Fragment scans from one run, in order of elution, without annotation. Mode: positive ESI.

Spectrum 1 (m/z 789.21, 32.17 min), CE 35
771.56/293 746.07/193 717.89/135 685.28/112 668.45/227 667.78/274 665.03/113 628.19/999 627.29/400 586.09/330 546.16/212 466.14/274 465.09/216 303.13/164

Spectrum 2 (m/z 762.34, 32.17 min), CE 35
745.38/143 744.45/105 601.22/43 600.32/999 583.37/78 582.37/46 480.06/46 454.29/106 438.31/62 436.27/53 366.08/203

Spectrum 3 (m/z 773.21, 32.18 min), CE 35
764.82/47 757.20/44 736.60/47 734.48/47 727.42/43 613.12/999 612.11/357 611.00/242 451.25/195 449.26/81

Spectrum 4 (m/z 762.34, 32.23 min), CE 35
745.44/165 744.34/107 600.31/999 583.38/52 582.51/42 454.39/93 438.39/49 436.29/54 366.09/230

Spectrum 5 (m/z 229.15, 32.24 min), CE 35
115.90/999 85.91/51

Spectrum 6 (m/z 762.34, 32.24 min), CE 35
746.30/63 745.33/172 744.31/79 601.29/332 600.37/999 583.35/72 454.30/106 438.30/56 436.26/53 366.12/210

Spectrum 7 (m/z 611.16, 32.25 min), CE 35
449.05/999 287.03/664

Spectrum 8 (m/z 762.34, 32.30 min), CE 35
745.31/135 744.37/90 600.30/999 583.44/62 582.46/52 454.35/88 438.33/41 436.17/54 366.07/205

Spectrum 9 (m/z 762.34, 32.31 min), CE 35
746.49/59 745.36/167 744.38/73 601.40/340 600.32/999 583.28/80 480.27/43 454.33/91 438.31/59 436.28/58 367.22/41 366.16/270

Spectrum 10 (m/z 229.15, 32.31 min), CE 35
115.85/999 85.97/55

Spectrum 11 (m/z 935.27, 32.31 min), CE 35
911.05/684 889.42/560 815.39/516 798.09/730 773.10/465 760.48/397 739.10/999 713.40/514 675.62/518 634.22/425 608.39/527 601.81/412 509.34/430 508.61/468

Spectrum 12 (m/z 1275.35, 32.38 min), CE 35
1252.27/918 1223.75/849 1090.57/318 1010.31/999 680.78/644 506.40/553

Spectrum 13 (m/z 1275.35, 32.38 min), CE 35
1042.74/540 1012.36/999 543.30/280

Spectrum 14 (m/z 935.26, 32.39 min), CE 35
934.89/245 917.26/227 916.33/370 891.70/271 871.40/668 850.75/999 849.64/187 816.32/272 741.22/169 700.40/167 670.47/394 585.20/309 395.29/239 389.27/206

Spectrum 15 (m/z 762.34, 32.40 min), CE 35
746.49/56 745.37/161 744.37/75 601.28/353 600.32/999 583.36/100 480.19/40 454.32/120 438.26/60 437.28/60 436.27/60 367.24/48 366.12/223 274.16/53

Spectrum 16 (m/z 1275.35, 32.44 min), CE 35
1082.98/999 1064.00/669 966.67/671

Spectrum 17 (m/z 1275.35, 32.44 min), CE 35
1258.71/999 1160.68/602 1082.89/925 789.30/848 740.36/652

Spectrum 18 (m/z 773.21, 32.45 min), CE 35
729.30/47 611.10/999 449.16/224 287.08/103

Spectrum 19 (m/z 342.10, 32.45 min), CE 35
324.88/277 324.18/126 323.41/53 179.99/999 162.94/204 162.05/105 131.93/126 116.81/83 113.91/58

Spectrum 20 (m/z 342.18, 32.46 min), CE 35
324.66/369 179.94/999 162.99/233 162.10/122 131.94/130 116.97/62 113.96/45

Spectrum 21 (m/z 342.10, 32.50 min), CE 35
324.82/211 323.95/82 179.90/999 162.91/199 161.97/98 131.85/130 116.99/50 113.83/59

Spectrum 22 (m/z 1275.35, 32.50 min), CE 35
1257.27/999 1225.48/963 1159.87/811 1142.46/822 1044.14/891 1008.61/652 766.09/624 700.13/973

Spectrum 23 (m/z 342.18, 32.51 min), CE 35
324.69/285 179.93/999 162.95/186 161.98/94 131.99/117 117.04/50 113.95/63

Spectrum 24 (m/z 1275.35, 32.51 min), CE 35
1243.46/769 1144.38/999 671.54/253 658.72/252 627.21/375

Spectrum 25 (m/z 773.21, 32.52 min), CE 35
755.53/44 748.35/50 747.44/50 732.42/70 729.47/107 728.62/83 698.95/46 687.33/46 682.54/41 611.11/999 449.17/277 448.47/47 286.95/139

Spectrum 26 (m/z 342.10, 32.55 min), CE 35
324.69/201 179.94/999 162.99/119 162.05/104 131.87/119 117.02/42 113.92/57

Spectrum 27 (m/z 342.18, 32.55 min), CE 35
324.65/179 179.89/999 162.94/107 162.05/110 131.89/115 113.91/55

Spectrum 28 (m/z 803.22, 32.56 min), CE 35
785.39/372 768.82/156 766.43/246 739.42/128 738.35/129 731.48/126 662.84/138 657.25/238 641.08/999 575.04/129 561.03/270 559.10/166 478.90/932 317.14/212

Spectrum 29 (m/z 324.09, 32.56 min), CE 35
268.07/940 161.94/999

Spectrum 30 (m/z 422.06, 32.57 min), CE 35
412.87/499 405.14/297 404.22/999 403.00/257 390.84/125 383.64/99 375.99/170 363.44/113 360.25/121 348.42/108 342.01/251 341.19/186 318.87/92 165.89/90

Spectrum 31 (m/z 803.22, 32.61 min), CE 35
802.87/106 794.97/85 787.01/78 784.56/99 735.67/112 732.21/231 731.03/82 641.04/999 574.30/112 503.30/124 478.84/867 461.07/102 442.35/97 317.14/550

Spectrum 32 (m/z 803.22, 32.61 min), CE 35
786.57/689 785.53/581 782.89/475 777.57/336 774.70/999 746.44/642 723.90/588 663.16/425 658.07/539 642.10/986 629.86/416 561.96/537 480.37/461 479.17/928

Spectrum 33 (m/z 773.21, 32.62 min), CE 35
763.30/110 755.06/109 740.78/61 731.90/56 730.32/91 729.29/53 724.78/78 649.27/64 631.70/63 611.14/999 610.44/68 579.64/60 449.11/693 287.13/259

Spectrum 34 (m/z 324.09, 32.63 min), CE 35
268.16/867 161.91/999

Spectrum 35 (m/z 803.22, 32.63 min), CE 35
795.12/999 786.93/774 771.22/278 731.45/574 730.33/408 706.93/259 655.44/273 643.20/279 642.42/686 612.52/444 594.83/260 570.42/448 557.87/239 426.15/265

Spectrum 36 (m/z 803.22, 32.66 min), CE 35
748.30/72 738.62/54 729.30/61 641.00/953 623.89/44 592.32/77 539.41/49 521.14/51 479.09/999 461.03/45 442.50/48 413.21/54 359.01/91 317.10/640

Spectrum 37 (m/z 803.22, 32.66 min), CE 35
792.62/329 774.25/164 738.24/148 725.18/190 722.73/200 642.04/777 641.18/999 632.43/128 573.45/182 521.20/178 480.08/427 479.17/606 318.18/151 317.24/348

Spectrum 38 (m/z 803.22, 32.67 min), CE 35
787.31/407 786.19/252 758.27/358 723.56/308 667.01/287 603.51/295 598.75/350 594.95/539 576.58/314 563.16/999 481.21/865 360.19/304 359.28/326 316.96/314

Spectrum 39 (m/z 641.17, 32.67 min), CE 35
479.01/999 317.06/609

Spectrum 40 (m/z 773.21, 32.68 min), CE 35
764.98/241 762.53/255 756.53/849 755.26/320 744.37/405 633.33/276 627.30/525 612.11/999 610.90/500 610.14/431 592.80/257 570.34/268 497.18/477 449.17/346

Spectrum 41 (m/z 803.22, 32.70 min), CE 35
786.47/51 785.73/91 779.55/51 749.14/61 642.09/162 641.00/999 599.11/68 503.83/67 480.06/146 479.14/508 461.05/92 400.15/80 317.99/116 317.04/407

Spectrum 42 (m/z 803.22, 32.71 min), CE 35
787.19/566 772.18/591 769.81/658 766.83/728 756.27/999 728.22/332 673.34/607 665.19/451 655.31/354 643.50/688 642.54/615 623.85/829 509.33/301 479.13/471

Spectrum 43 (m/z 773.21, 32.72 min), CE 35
756.18/411 755.37/753 728.13/515 723.75/626 710.11/528 685.59/368 642.06/971 633.60/432 611.94/900 611.09/493 538.19/326 450.19/741 449.06/999 288.22/377

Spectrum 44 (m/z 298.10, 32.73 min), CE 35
162.99/69 135.92/999

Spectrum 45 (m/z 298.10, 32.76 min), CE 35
162.98/61 135.89/999

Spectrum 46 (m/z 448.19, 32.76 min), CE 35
431.28/140 430.16/559 413.06/66 406.19/502 402.18/62 388.25/96 319.15/321 302.07/88 301.11/755 284.09/490 277.20/111 259.09/999

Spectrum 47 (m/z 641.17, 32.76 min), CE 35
479.03/999 317.04/563

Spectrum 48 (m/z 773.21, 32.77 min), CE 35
755.34/883 730.03/698 692.17/507 668.66/397 644.74/545 641.23/453 634.32/508 633.25/917 612.06/999 610.86/479 570.31/385 529.91/412 449.97/389 448.91/396

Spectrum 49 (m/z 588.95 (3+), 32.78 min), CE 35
896.39/47 869.37/191 760.95/999 751.86/83 739.07/52 652.34/62 574.29/52 448.79/281 435.20/47 426.29/45 245.10/142

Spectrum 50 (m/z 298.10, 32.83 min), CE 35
162.99/55 135.89/999

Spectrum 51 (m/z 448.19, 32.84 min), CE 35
431.26/123 430.21/519 413.14/48 406.17/518 402.22/48 388.10/81 319.22/319 302.02/84 301.14/692 284.10/554 277.09/96 259.11/999

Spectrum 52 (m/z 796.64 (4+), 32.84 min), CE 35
994.45/291 993.41/325 899.15/498 864.41/436 850.01/209 788.00/326 785.61/262 783.40/293 777.34/386 768.55/999 759.67/238 719.11/352 690.36/318 619.37/317

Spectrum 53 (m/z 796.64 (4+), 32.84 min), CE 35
993.44/485 899.40/291 864.39/529 826.37/261 788.45/263 787.84/320 777.39/407 774.47/429 769.45/269 768.48/999 759.79/283 719.12/471 690.45/457 619.47/317

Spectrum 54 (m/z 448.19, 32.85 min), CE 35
432.17/128 431.18/601 430.20/388 407.20/440 406.19/344 320.13/226 319.16/323 302.13/567 301.14/733 287.08/585 285.19/376 284.08/519 260.14/612 259.10/999

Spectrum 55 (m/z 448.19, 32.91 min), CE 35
431.18/104 430.20/473 406.20/460 402.16/53 388.25/101 319.28/301 302.13/72 301.12/697 284.09/539 277.19/92 259.10/999

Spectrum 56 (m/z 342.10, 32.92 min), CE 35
179.90/999 161.89/77 131.95/120 113.96/61

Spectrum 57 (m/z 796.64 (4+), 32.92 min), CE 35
994.60/315 993.27/423 931.86/340 899.17/458 864.37/489 787.84/356 783.49/422 777.31/466 774.38/474 768.60/999 759.67/365 719.10/507 690.37/384 490.42/291

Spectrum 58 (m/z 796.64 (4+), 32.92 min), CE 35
898.99/372 865.54/258 864.42/537 850.08/341 788.07/421 783.61/339 777.50/310 774.13/290 769.02/261 768.39/999 719.53/344 690.42/358 619.41/393 490.31/283

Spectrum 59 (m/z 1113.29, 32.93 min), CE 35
1072.06/260 1027.16/455 1007.06/379 1003.68/475 965.55/141 931.77/417 907.59/959 901.88/999 858.13/395 815.51/201 813.67/373 714.93/128 690.44/253 324.04/183

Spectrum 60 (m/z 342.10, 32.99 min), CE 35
179.91/999 161.96/79 131.93/139 113.93/54

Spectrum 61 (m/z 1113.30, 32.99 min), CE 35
1048.78/358 993.42/416 973.29/999 931.85/563 902.93/568 900.74/153 830.55/165 815.36/262 814.25/571 662.83/290 392.72/190

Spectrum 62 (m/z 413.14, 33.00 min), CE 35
281.09/999

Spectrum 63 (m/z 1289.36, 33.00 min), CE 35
1216.51/866 1078.70/999 1028.69/578

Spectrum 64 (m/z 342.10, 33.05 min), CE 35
179.88/999 161.91/71 131.90/113 113.94/53

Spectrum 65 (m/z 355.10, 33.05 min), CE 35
162.97/999

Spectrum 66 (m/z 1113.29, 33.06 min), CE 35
1095.37/447 1083.50/201 1019.86/245 1007.68/369 910.85/184 902.95/999 897.30/695 872.30/119 802.60/616 717.07/218 384.53/69

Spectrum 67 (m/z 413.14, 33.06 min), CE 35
281.03/999 268.10/55

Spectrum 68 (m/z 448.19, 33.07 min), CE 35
432.18/209 431.21/695 430.33/166 407.18/681 406.10/207 389.20/102 320.21/311 319.16/207 302.14/796 301.14/419 285.12/547 284.09/325 260.11/999 259.09/682

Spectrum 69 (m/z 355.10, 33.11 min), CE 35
162.93/999

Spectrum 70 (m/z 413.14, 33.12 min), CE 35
281.17/999

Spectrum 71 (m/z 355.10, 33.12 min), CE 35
338.06/68 164.03/999 162.88/776

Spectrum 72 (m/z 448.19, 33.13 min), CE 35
432.20/137 431.22/641 430.27/434 407.23/482 406.19/427 320.14/225 319.13/299 302.11/686 301.09/654 285.09/400 284.10/492 277.10/100 260.10/690 259.15/999

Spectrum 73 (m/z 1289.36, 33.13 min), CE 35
1252.36/407 1183.42/802 1149.45/999 907.62/236 867.11/236 776.42/486

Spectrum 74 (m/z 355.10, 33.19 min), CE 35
338.13/93 163.93/999 162.92/693

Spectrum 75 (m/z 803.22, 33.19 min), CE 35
785.75/347 782.31/372 778.00/514 767.47/307 711.43/266 703.36/297 640.79/417 627.31/326 607.73/262 605.14/291 591.47/306 479.03/999 399.15/286 316.99/685

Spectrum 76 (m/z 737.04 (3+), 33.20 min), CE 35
981.14/423 930.67/573 921.77/507 919.66/335 869.19/304 768.57/854 725.86/307 725.21/999 719.17/653 688.14/350 676.28/470 674.35/809 654.60/518 649.01/803

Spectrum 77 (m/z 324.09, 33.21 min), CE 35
268.15/999 161.87/215

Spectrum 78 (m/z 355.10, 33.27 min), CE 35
338.19/310 310.05/62 299.36/46 227.16/45 164.02/999 162.90/861

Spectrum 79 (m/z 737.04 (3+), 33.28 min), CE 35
981.26/398 930.71/505 921.78/496 769.01/421 768.40/440 725.38/999 718.99/678 693.76/442 682.21/438 676.32/754 674.33/798 654.66/389 649.08/643 590.38/348

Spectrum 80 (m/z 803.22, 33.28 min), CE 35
784.63/249 779.89/560 766.18/317 736.82/554 732.28/292 729.96/289 718.52/280 702.53/377 670.58/302 666.99/247 641.08/999 614.37/207 479.18/300 317.16/209

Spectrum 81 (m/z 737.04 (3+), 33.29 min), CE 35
981.28/423 930.73/713 921.42/419 919.73/491 805.13/508 768.58/694 725.26/999 719.46/398 718.80/581 716.55/536 676.31/653 674.36/772 654.61/654 648.76/613

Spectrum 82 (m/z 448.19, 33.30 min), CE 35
431.14/134 430.23/529 413.22/41 406.14/542 402.16/40 388.24/85 319.20/350 302.06/78 301.10/704 284.10/512 277.11/94 259.09/999

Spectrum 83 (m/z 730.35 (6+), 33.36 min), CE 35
1073.45/279 1030.46/220 847.01/250 811.11/238 805.41/401 801.07/318 796.52/234 711.23/252 710.05/296 682.69/228 668.25/221 645.52/233 581.06/999 387.67/244

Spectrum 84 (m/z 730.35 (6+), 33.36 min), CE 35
1073.58/500 954.61/215 863.14/232 846.66/225 824.70/189 805.56/459 800.96/216 760.52/220 711.63/188 710.88/285 703.29/194 690.52/227 682.80/439 581.10/999

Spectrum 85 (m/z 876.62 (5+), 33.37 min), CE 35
1160.56/320 1073.99/850 1073.33/999 1052.51/300 1051.83/434 1030.61/474 970.80/593 905.51/308 899.78/906 824.40/397 805.50/327 796.88/276 703.30/384 580.98/554

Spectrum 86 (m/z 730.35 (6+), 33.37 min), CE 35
1073.30/509 896.19/247 805.56/825 801.08/494 796.42/318 720.51/280 710.97/263 710.01/242 703.48/238 690.22/239 683.25/264 672.82/334 645.57/245 580.99/999

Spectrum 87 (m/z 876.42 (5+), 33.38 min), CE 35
1181.83/240 1160.55/248 1073.48/999 1052.18/289 970.85/384 929.64/328 900.42/249 899.64/614 825.00/391 805.53/222 804.59/227 797.03/257 703.41/249 580.83/331

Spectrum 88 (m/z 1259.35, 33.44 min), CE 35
1242.39/251 1172.30/356 1087.49/403 1073.61/303 980.44/999 914.38/255

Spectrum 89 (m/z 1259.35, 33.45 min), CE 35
1223.26/206 1108.84/838 1096.94/999 1012.50/362 939.07/519 911.27/121 751.22/445 702.27/563 649.15/182 486.92/394

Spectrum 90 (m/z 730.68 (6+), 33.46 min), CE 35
1073.30/392 863.26/273 811.03/292 805.44/473 801.10/336 796.47/391 760.15/265 719.73/247 711.26/466 710.17/288 689.96/302 683.34/296 581.00/999 387.75/277

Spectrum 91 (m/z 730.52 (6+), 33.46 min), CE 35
1073.47/534 863.41/270 811.09/271 805.68/346 804.94/347 801.07/331 796.43/295 760.23/262 711.19/430 709.95/244 703.45/290 682.65/247 636.62/224 581.00/999

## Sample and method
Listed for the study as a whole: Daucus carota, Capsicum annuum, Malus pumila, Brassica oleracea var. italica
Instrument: LTQ-FT (Thermo Fisher Scientific)
Sample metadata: organism: Brassica oleracea var. italica; tissue: stalk and floret; isolate: KDRI2022_SE62_KP002
Dataset: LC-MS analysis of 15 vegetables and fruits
